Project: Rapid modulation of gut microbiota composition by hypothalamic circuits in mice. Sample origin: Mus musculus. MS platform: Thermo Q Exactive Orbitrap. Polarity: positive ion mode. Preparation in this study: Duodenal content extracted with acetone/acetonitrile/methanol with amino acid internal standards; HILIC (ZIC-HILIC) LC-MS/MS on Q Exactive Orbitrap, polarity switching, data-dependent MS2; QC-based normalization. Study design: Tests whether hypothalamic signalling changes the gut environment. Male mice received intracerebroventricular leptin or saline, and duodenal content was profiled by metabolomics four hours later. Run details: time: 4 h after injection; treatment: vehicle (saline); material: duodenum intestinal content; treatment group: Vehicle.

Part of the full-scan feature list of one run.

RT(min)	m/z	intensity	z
7.10	84.0574	1.3e6	-
7.10	533.2832	4.0e5	-
7.10	550.3512	2.8e5	-
7.10	561.3574	6.9e4	-
7.10	400.3207	5.4e4	-
7.15	531.3098	1.0e6	1
7.15	547.3046	3.4e5	-
7.15	374.2534	3.0e5	-
7.15	475.2915	1.9e5	-
7.15	514.2823	1.3e5	-
7.15	61.0285	1.2e5	-
7.15	256.2632	6.7e4	-
7.15	355.2835	6.1e4	-
7.15	167.0814	4.0e4	-
7.20	130.1589	1.2e6	-
7.20	304.2115	1.0e6	-
7.20	549.3202	9.7e5	1
7.20	330.2382	9.7e5	-
7.20	265.1544	9.6e5	-
7.20	378.2382	4.9e5	-
7.20	83.0811	4.7e5	-
7.20	785.5800	3.5e5	-
7.20	174.1488	1.8e5	-
7.20	194.0924	1.6e5	-
7.20	70.0652	1.6e5	-
7.20	342.1906	6.9e4	-
7.20	81.0481	6.6e4	-
7.20	168.1382	6.0e4	-
7.20	158.0811	3.8e4	-
7.26	60.0447	9.5e5	-
7.26	166.0532	9.4e5	1
7.26	151.0865	8.1e5	-
7.26	113.0345	7.7e5	-
7.26	130.0499	5.8e5	-
7.26	72.0808	5.0e5	-
7.26	230.1383	4.4e5	-
7.26	202.0895	3.3e5	-
7.26	173.0920	2.5e5	-
7.26	62.0432	2.2e5	-
7.26	429.3074	2.0e5	-
7.26	515.2829	1.9e5	-
7.26	163.0615	1.9e5	-
7.26	62.0369	1.9e5	-
7.26	166.0655	1.7e5	-
7.26	152.0498	1.7e5	-
7.26	124.0523	1.6e5	-
7.26	115.0502	1.5e5	-
7.26	152.0705	1.5e5	-
7.26	84.0443	1.5e5	-
7.26	410.2095	1.3e5	-
7.26	263.1387	1.2e5	-
7.26	132.0655	1.2e5	-
7.26	369.3510	1.2e5	-
7.26	228.1956	1.1e5	-
7.26	540.3754	9.9e4	-
7.26	106.0525	9.9e4	-
7.26	372.3104	9.8e4	-
7.26	154.0610	7.5e4	-
7.26	152.1070	7.4e4	-
7.26	195.0876	6.4e4	-
7.26	170.0812	4.8e4	-
7.31	83.0577	1.3e6	-
7.31	328.2224	1.1e6	1
7.31	86.0963	7.6e5	-
7.31	812.5436	6.6e5	1
7.31	270.1333	4.0e5	1
7.31	85.0283	3.8e5	-
7.31	219.1361	3.7e5	-
7.31	362.1987	3.4e5	-
7.31	159.0651	3.3e5	-
7.31	129.0657	2.6e5	-
7.31	288.1799	1.7e5	-
7.31	81.0423	1.2e5	-
7.31	269.1070	1.2e5	-
7.31	158.1539	1.1e5	-
7.31	136.0757	7.1e4	-
7.31	238.1072	6.1e4	-
7.31	152.0584	5.5e4	-
7.31	107.0603	4.8e4	-
7.31	155.0103	4.6e4	-
7.31	521.5124	3.6e4	-
7.36	138.0429	1.6e6	-
7.36	427.2911	1.6e6	1
7.36	279.1699	1.6e6	1
7.36	130.1226	1.5e6	1
7.36	318.2998	1.4e6	1
7.36	73.0761	3.5e5	-
7.36	400.2184	1.6e5	-
7.36	165.1021	1.5e5	-
7.36	85.0606	8.1e4	-
7.36	390.3000	5.6e4	-
7.36	162.0760	4.7e4	-
7.42	514.1600	1.0e6	1
7.42	215.1388	3.5e5	-
7.42	499.2506	2.7e5	-
7.42	514.3018	2.5e5	-
7.42	329.1813	1.4e5	-
7.42	150.0384	1.1e5	-
7.42	324.2892	9.5e4	-
7.42	256.1751	7.6e4	-
7.42	180.1018	6.6e4	-
7.42	176.1134	6.2e4	-
7.42	143.1179	6.1e4	-
7.42	170.0923	5.8e4	-
7.42	282.2790	5.4e4	-
7.42	68.0496	4.1e4	-
7.42	156.0654	3.9e4	-
7.47	189.1233	1.6e6	-
7.47	130.1590	1.6e6	-
7.47	788.5429	1.4e6	1
7.47	144.1019	1.1e6	-
7.47	202.1436	9.3e5	-
7.47	82.0481	7.6e5	-
7.47	350.1011	6.5e5	1
7.47	505.1926	3.5e5	-
7.47	186.0761	2.5e5	-
7.47	144.0655	2.0e5	-
7.47	331.2418	1.8e5	-
7.47	441.3065	1.7e5	-
7.47	220.1001	1.4e5	-
7.47	153.1021	1.2e5	-
7.47	300.2010	8.8e4	-
7.47	210.1124	6.6e4	-
7.47	280.2631	6.0e4	-
7.47	222.1347	4.7e4	-
7.52	161.1072	1.8e6	1
7.52	222.0971	1.5e6	-
7.52	144.0807	1.5e6	-
7.52	204.0866	1.1e6	-
7.52	118.1226	1.1e6	-
7.52	362.2099	6.8e5	-
7.52	159.1492	6.0e5	-
7.52	72.0808	5.3e5	-
7.52	122.0964	4.9e5	1
7.52	88.0392	4.0e5	-
7.52	60.0809	3.0e5	-
7.52	127.0865	1.9e5	-
7.52	126.0549	1.4e5	-
7.52	315.1656	8.7e4	-
7.52	146.0811	8.2e4	-
7.52	387.2600	6.5e4	-
7.52	93.0448	5.9e4	-
7.52	425.3371	5.0e4	-
7.52	476.3059	4.4e4	-
7.58	342.2383	1.4e6	1
7.58	415.2911	1.0e6	1
7.58	532.2935	5.7e5	-
7.58	638.3294	4.2e5	-
7.58	70.0650	2.4e5	-
7.58	514.3593	2.1e5	-
7.58	96.0443	2.0e5	-
7.58	173.1285	1.4e5	-
7.58	529.2616	8.4e4	-
7.58	110.0599	7.3e4	-
7.58	212.1491	7.3e4	-
7.58	197.0009	5.7e4	-
7.63	88.0757	9.8e5	-
7.63	464.3132	9.3e5	-
7.63	114.0913	7.3e5	-
7.63	318.1808	6.0e5	-
7.63	413.2753	6.0e5	-
7.63	94.0525	5.3e5	-
7.63	83.0397	4.9e5	-
7.63	500.3042	4.4e5	-
7.63	66.0340	2.5e5	-
7.63	105.0423	2.5e5	-
7.63	182.1287	2.5e5	-
7.63	188.0914	2.3e5	-
7.63	214.1437	1.9e5	-
7.63	230.1518	1.6e5	-
7.63	111.0553	1.2e5	-
7.63	110.5215	8.8e4	-
7.63	123.0854	8.0e4	-
7.63	89.0708	7.6e4	-
7.63	141.0658	6.6e4	-
7.63	91.0584	6.0e4	-
7.69	316.2226	1.5e6	-
7.69	263.1421	1.0e6	-
7.69	314.2068	7.0e5	-
7.69	142.0262	4.7e5	-
7.69	112.0505	4.2e5	-
7.69	348.1947	2.1e5	-
7.69	171.1491	2.1e5	-
7.69	517.3299	2.0e5	-
7.69	122.0600	1.9e5	-
7.69	79.9898	1.8e5	-
7.69	200.1280	1.8e5	-
7.69	101.0790	1.8e5	-
7.69	80.0496	1.6e5	-
7.69	174.1274	1.3e5	-
7.69	82.0526	1.2e5	-
7.69	129.1021	1.2e5	-
7.69	103.9552	1.2e5	-
7.69	108.0575	1.1e5	-
7.69	445.2475	1.0e5	-
7.69	388.2535	1.0e5	-
7.69	164.0540	1.0e5	-
7.69	306.2789	1.0e5	-
7.69	179.0638	9.1e4	-
7.69	432.2797	9.0e4	-
7.69	69.0448	8.7e4	-
7.69	111.0917	8.4e4	-
7.69	89.5066	8.4e4	-
7.69	181.0720	8.4e4	-
7.69	151.0964	7.9e4	-
7.69	377.3240	7.8e4	-
7.69	127.0502	7.2e4	-
7.69	81.0643	6.7e4	-
7.69	96.0574	6.5e4	-
7.74	116.0706	9.2e5	1
7.74	101.0597	8.6e5	-
7.74	768.5532	4.2e5	1
7.74	64.0160	3.6e5	-
7.74	297.1263	3.5e5	-
7.74	139.0863	3.1e5	-
7.74	501.2657	2.4e5	-
7.74	156.1382	2.2e5	-
7.74	152.0647	2.1e5	-
7.74	476.2759	2.0e5	-
7.74	158.1175	1.9e5	-
7.74	125.0709	1.6e5	-
7.74	408.3104	1.5e5	-
7.74	142.0863	1.3e5	-
7.74	131.5334	1.2e5	-
7.74	112.0757	1.1e5	-
7.74	357.3553	1.0e5	-
7.74	109.5216	6.0e4	-
7.79	204.1229	1.2e6	1
7.79	165.0770	1.1e6	-
7.79	279.0794	1.1e6	-
7.79	233.1494	1.0e6	-
7.79	122.0270	8.7e5	-
7.79	108.0681	6.0e5	-
7.79	160.0808	5.7e5	-
7.79	304.1022	4.8e5	-
7.79	376.2225	4.3e5	1
7.79	128.0818	2.8e5	-
7.79	386.2167	2.3e5	-
7.79	86.0963	1.9e5	-
7.79	115.0865	1.9e5	-
7.79	131.1623	1.9e5	-
7.79	171.1129	1.8e5	-
7.79	145.1334	1.8e5	-
7.79	195.1226	1.7e5	-
7.79	201.1232	1.5e5	-
7.79	246.1697	1.4e5	-
7.79	274.1757	1.3e5	-
7.79	128.0705	1.3e5	-
7.79	447.2619	1.2e5	-
7.79	360.1942	1.2e5	-
7.79	67.0292	1.1e5	-
7.79	206.0845	1.0e5	-
7.79	153.0657	9.7e4	-
7.79	172.1330	9.7e4	-
7.79	459.3174	9.7e4	-
7.79	130.5332	9.3e4	-
7.79	147.0764	8.9e4	-
7.79	178.1225	8.7e4	-
7.79	168.0653	8.4e4	-
7.79	157.0973	8.0e4	-
7.79	155.1178	7.9e4	-
7.79	181.1333	7.5e4	-
7.79	300.1917	5.1e4	-
7.85	90.0549	1.2e6	-
7.85	493.2804	1.1e6	1
7.85	60.0446	8.8e5	-
7.85	110.0200	8.8e5	-
7.85	435.2597	7.2e5	-
7.85	204.0865	5.8e5	-
7.85	352.1651	5.0e5	-
7.85	124.0756	4.9e5	-
7.85	267.1336	2.6e5	-
7.85	203.1389	2.6e5	-
7.85	86.0599	2.5e5	-
7.85	76.0393	2.3e5	-
7.85	187.1077	1.9e5	-
7.85	102.1277	1.8e5	-
7.85	138.0550	1.6e5	-
7.85	310.1757	1.2e5	-
7.85	344.2273	1.1e5	-
7.85	83.0682	9.6e4	-
7.85	170.1174	9.5e4	-
7.85	114.0549	8.0e4	-
7.85	429.2702	7.4e4	-
7.85	83.0688	6.9e4	-
7.90	316.1748	1.1e6	-
7.90	343.2950	8.0e5	-
7.90	141.1135	5.2e5	-
7.90	67.0418	5.0e5	-
7.90	449.2755	4.2e5	-
7.90	142.1225	3.7e5	-
7.90	138.0912	3.3e5	-
7.90	120.1018	2.0e5	-
7.90	760.5804	1.7e5	-
7.90	194.1172	1.5e5	-
7.90	445.3017	1.3e5	-
7.90	143.0816	1.0e5	-
7.90	126.0341	7.3e4	-
7.90	132.0655	5.6e4	-
7.96	328.2221	1.5e6	1
7.96	72.0808	1.3e6	-
7.96	130.1226	1.0e6	-
7.96	401.2750	9.8e5	-
7.96	182.9850	9.7e5	-
7.96	181.0969	6.2e5	-
7.96	433.2471	2.3e5	-
7.96	169.0969	1.2e5	-
7.96	88.1120	1.1e5	-
7.96	224.0115	1.0e5	-
7.96	486.3274	8.9e4	-
7.96	143.1178	5.4e4	-
8.01	350.2065	1.8e5	-
8.01	100.0392	7.0e4	-
8.07	104.1007	1.5e6	-
8.07	207.2064	1.2e6	-
8.07	169.1332	7.5e4	-
8.07	372.3110	6.9e4	-
8.12	60.0446	4.9e5	-
8.12	413.2756	3.8e5	-
8.12	838.6283	2.6e5	-
8.12	140.0817	9.6e4	-
8.18	885.6679	1.7e6	-
8.18	76.0757	6.7e5	-
8.18	387.2597	5.2e5	-
8.18	794.6043	4.1e5	-
8.23	302.2070	1.1e6	-
8.23	768.5884	6.8e5	-
8.23	887.6792	3.0e5	-
8.29	307.2222	7.5e5	-
8.29	399.2597	3.8e5	-
8.29	184.0723	1.5e5	-
8.29	443.2863	1.2e5	-
8.29	431.2865	9.5e4	-
8.34	861.6677	1.8e6	1
8.34	175.1099	1.6e6	-
8.34	772.5842	1.4e6	1
8.34	166.0789	1.3e6	-
8.34	84.2828	1.1e6	-
8.34	144.0807	8.6e5	-
8.34	800.6148	4.9e5	1
8.34	189.6401	3.8e5	-
8.34	346.2331	2.4e5	-
8.34	184.0646	1.3e5	-
8.40	732.5530	8.0e5	-
8.46	734.5686	1.6e6	1
8.46	889.6996	8.8e5	-
8.46	215.1388	6.2e5	-
8.46	104.0934	5.5e5	-
8.46	104.1160	4.4e5	-
8.46	336.1911	4.3e5	-
8.46	746.6047	3.5e5	-
8.51	104.1137	1.8e6	-
8.51	104.1127	1.7e6	-
8.51	332.2174	1.6e6	-
8.51	204.1189	1.4e6	1
8.51	139.1177	1.3e6	-
8.51	104.1011	1.2e6	-
8.51	92.0019	1.1e6	-
8.51	174.1123	7.2e5	-
8.51	442.2658	4.9e5	-
8.51	326.2072	3.5e5	-
8.51	534.3275	1.8e5	-
8.51	61.0286	1.6e5	-
8.51	85.0274	1.4e5	-
8.56	209.0919	1.4e6	-
8.56	144.9821	1.3e6	-
8.56	74.0964	1.3e6	-
8.56	173.1284	1.2e6	-
8.56	288.1913	1.2e6	-
8.56	148.1332	1.1e6	-
8.56	530.2974	7.9e5	-
8.56	810.5994	7.4e5	-
8.56	240.1087	6.6e5	-
8.56	83.0575	6.4e5	-
8.56	429.2702	6.0e5	-
8.56	529.3340	6.0e5	-
8.56	264.1432	5.8e5	-
8.56	72.0808	5.7e5	-
8.56	359.2283	5.2e5	-
8.56	76.0757	5.2e5	-
8.56	75.0310	5.1e5	-
8.56	141.1234	4.9e5	-
8.56	463.2546	4.3e5	-
8.56	85.0282	4.1e5	-
8.56	500.3071	3.8e5	-
8.56	417.2338	3.4e5	-
8.56	763.5958	2.8e5	-
8.56	414.2340	2.7e5	-
8.56	815.6331	2.2e5	-
8.61	105.1041	1.5e6	-
8.61	782.5684	1.4e6	-
8.61	104.0782	1.1e6	-
8.61	116.0705	1.0e6	-
8.61	134.0812	1.0e6	-
8.61	385.2441	9.1e5	-
8.61	204.1132	8.8e5	1
8.61	110.0200	8.7e5	-
8.61	83.0574	7.3e5	-
8.61	146.9803	5.5e5	-
8.61	290.1597	5.4e5	-
